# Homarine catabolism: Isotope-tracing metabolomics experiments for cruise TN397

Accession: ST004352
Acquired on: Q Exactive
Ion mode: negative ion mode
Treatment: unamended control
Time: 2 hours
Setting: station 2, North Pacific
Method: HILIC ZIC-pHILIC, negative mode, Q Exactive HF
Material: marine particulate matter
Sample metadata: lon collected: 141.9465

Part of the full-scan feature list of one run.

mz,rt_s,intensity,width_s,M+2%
107.0352,388,5.4e6,4,-
82.0399,388,3.8e6,4,3
109.0396,388,3.4e6,11,-
91.0290,388,2.7e6,24,-
66.0085,388,1.8e6,4,-
68.0130,388,1.6e6,4,-
132.0557,388,1.5e6,18,-
121.0509,388,1.5e6,3,-
145.0511,388,1.2e6,14,-
120.0557,388,1.1e6,18,-
122.0349,388,1.1e6,4,-
136.0507,388,1.1e6,5,-
111.0553,388,1.0e6,9,-
124.0506,388,9.4e5,5,-
95.0239,388,8.8e5,6,-
133.0510,388,8.7e5,15,-
97.0396,388,8.5e5,4,-
134.0350,388,7.9e5,13,-
163.0618,388,7.3e5,14,-
107.0240,388,7.0e5,4,-
130.0401,388,6.7e5,17,-
108.0192,388,6.6e5,4,-
90.0086,388,6.1e5,11,-
84.0192,388,5.8e5,4,-
111.0189,388,5.2e5,27,-
98.0236,388,5.2e5,4,-
138.0663,388,5.0e5,6,-
65.9974,388,4.9e5,5,-
69.0082,388,4.9e5,4,-
93.0083,388,4.8e5,12,-
99.0189,388,4.7e5,5,-
108.0556,388,4.5e5,5,-
80.9640,389,9.4e5,24,-
61.0166,397,6.7e5,6,-
122.0349,403,5.2e5,8,-
61.0166,413,9.8e5,10,-
124.9904,418,1.2e7,39,5
61.9959,418,5.8e5,75,-
61.0009,420,6.1e5,8,-
145.0511,421,1.2e6,5,5
121.0509,421,1.0e6,4,-
81.0446,421,6.9e5,27,-
122.0349,421,6.1e5,5,-
107.0352,422,4.4e6,4,-
91.0290,422,2.0e6,5,-
132.0558,422,1.5e6,5,-
131.0353,422,9.2e5,4,-
133.0510,422,9.1e5,5,-
134.0350,422,7.4e5,4,-
118.0400,422,7.3e5,4,-
148.0508,422,7.2e5,5,-
130.0863,422,7.1e5,12,-
105.0447,422,6.9e5,7,-
66.0085,422,5.6e5,5,-
90.0086,422,5.3e5,5,-
150.0664,422,5.0e5,5,-
147.0667,422,4.8e5,5,-
157.0512,422,4.5e5,5,-
61.9871,422,3.8e6,27,-
128.0343,423,1.1e7,20,-
61.0005,423,6.1e5,39,-
91.0290,433,1.4e6,16,-
136.0507,433,4.5e5,12,-
61.0167,435,7.3e5,5,-
139.0157,435,4.8e5,19,-
109.0396,454,1.3e6,11,-
61.9871,456,3.4e6,68,-
75.0076,459,1.5e6,14,-
166.0536,460,2.2e6,532,-
61.0173,461,4.6e5,5,-
80.9640,462,1.0e6,68,-
61.0166,471,8.3e5,3,-
80.9640,472,9.1e5,51,-
61.0174,477,1.0e6,7,-
116.0706,480,1.1e6,14,-
178.0715,481,1.9e6,14,-
61.9960,481,7.0e5,114,-
142.9163,484,3.3e6,38,-
83.0239,487,3.0e6,5,-
109.0396,487,2.0e6,11,-
92.0242,487,1.3e6,5,-
68.0129,487,9.2e5,4,-
145.0511,487,8.8e5,5,-
61.0006,487,6.9e5,76,-
66.0085,487,5.6e5,5,-
111.0553,487,5.2e5,10,-
78.9177,489,3.5e7,33,-
140.9183,489,3.1e6,38,-
80.9156,492,4.2e7,33,-
61.9952,492,7.9e6,561,-
62.9961,492,6.0e6,561,-
61.0166,492,1.2e6,5,-
95.9790,492,6.0e5,281,-
107.0352,496,2.3e6,8,-
109.0396,496,1.5e6,50,-
91.0290,496,1.5e6,45,-
121.0509,496,5.6e5,8,-
131.0354,496,4.6e5,9,-
148.0508,496,4.5e5,9,-
83.0239,499,1.5e6,10,-
155.0011,500,2.5e6,9,-
254.8821,505,7.8e5,34,-
252.8842,510,6.5e5,43,-
61.0167,512,7.6e5,7,-
61.0166,519,6.3e5,4,-
80.9640,522,7.8e5,17,-
61.9871,523,2.1e6,21,-
76.9688,525,6.7e5,167,-
61.0166,529,8.6e5,4,-
91.0290,531,9.9e5,16,-
83.0239,532,1.8e6,33,-
61.0165,537,4.6e5,7,-
150.0413,541,6.0e5,12,-
134.8937,542,5.7e5,37,-
151.0253,546,6.8e5,15,-
244.0827,547,7.8e5,19,-
91.0290,547,7.5e5,10,-
61.0166,549,5.4e5,5,-
208.9343,552,8.2e5,36,-
289.0698,553,7.1e5,11,34
132.0557,556,5.3e5,10,-
130.8883,560,7.0e5,28,-
246.0572,564,5.9e5,90,-
61.0165,564,5.8e5,10,-
134.8937,564,5.1e5,35,-
107.0352,568,2.0e6,8,-
109.0396,568,9.1e5,23,-
132.0557,568,8.5e5,12,-
91.0290,568,7.4e5,22,-
145.0511,568,5.8e5,14,-
121.0509,568,5.6e5,8,-
131.0354,568,5.0e5,9,-
61.9871,575,2.0e6,38,-
92.9269,575,5.6e5,46,-
155.0011,577,2.1e6,51,-
61.0166,580,4.5e5,9,-
244.0826,590,1.2e6,12,-
128.8911,597,6.1e5,34,-
92.9269,598,5.0e5,11,-
289.0699,604,1.0e6,11,35
92.9269,604,5.0e5,7,-
92.9269,615,5.3e5,37,-
154.0171,618,1.1e6,14,-
74.9390,619,4.7e5,7,-
74.9390,624,5.2e5,4,-
89.9685,626,4.7e5,25,-
135.0289,634,2.4e6,11,-
245.0432,634,1.3e6,10,-
74.9390,635,6.4e5,13,-
70.9449,638,4.0e6,45,-
89.9685,639,6.5e5,17,-
72.9419,640,3.2e6,46,-
140.9749,641,1.0e6,31,-
142.9720,641,9.8e5,34,-
87.9715,641,9.3e5,37,-
195.9757,641,8.7e5,32,-
193.9786,641,6.6e5,37,-
74.9390,641,6.5e5,8,-
197.9727,642,4.5e5,36,-
289.0698,643,1.5e6,16,-
174.0765,645,8.3e5,10,-
291.0669,645,4.9e5,16,-
61.9871,646,3.0e6,75,-
92.9269,647,5.2e5,7,-
110.9249,648,4.5e5,26,77
96.9686,649,2.0e7,89,40
130.8883,649,2.6e6,7,38
128.8911,649,2.3e6,7,-
134.8936,649,4.7e5,7,-
208.9343,651,1.1e6,11,-
109.0396,651,7.7e5,6,-
217.0481,651,6.6e5,9,36
245.0434,651,6.1e5,6,29
124.0064,652,6.3e6,12,5
91.0290,654,9.3e5,6,-
121.0509,654,6.4e5,4,-
128.0315,655,6.3e5,11,-
61.9960,655,4.9e5,16,-
90.9702,656,4.8e5,7,-
80.9640,657,7.6e5,13,-
166.0536,660,6.0e5,72,-
91.0290,664,9.4e5,20,-
92.0243,664,6.2e5,19,-
90.9702,666,6.4e5,5,-
61.0172,666,5.6e5,7,-
74.9926,670,8.9e5,22,-
61.0167,670,6.8e5,6,-
129.0183,671,1.3e6,10,-
61.0166,678,6.3e5,6,-
61.9871,679,3.0e6,74,-
80.9640,679,1.2e6,59,-
267.0723,681,1.3e7,7,2
145.0610,684,1.6e6,9,-
66.0085,687,4.6e5,17,-
106.0400,688,7.7e6,8,-
83.0239,688,2.1e6,35,-
109.0396,688,1.8e6,72,-
65.0133,688,1.0e6,48,-
92.0243,688,8.7e5,8,-
68.0129,688,8.1e5,5,-
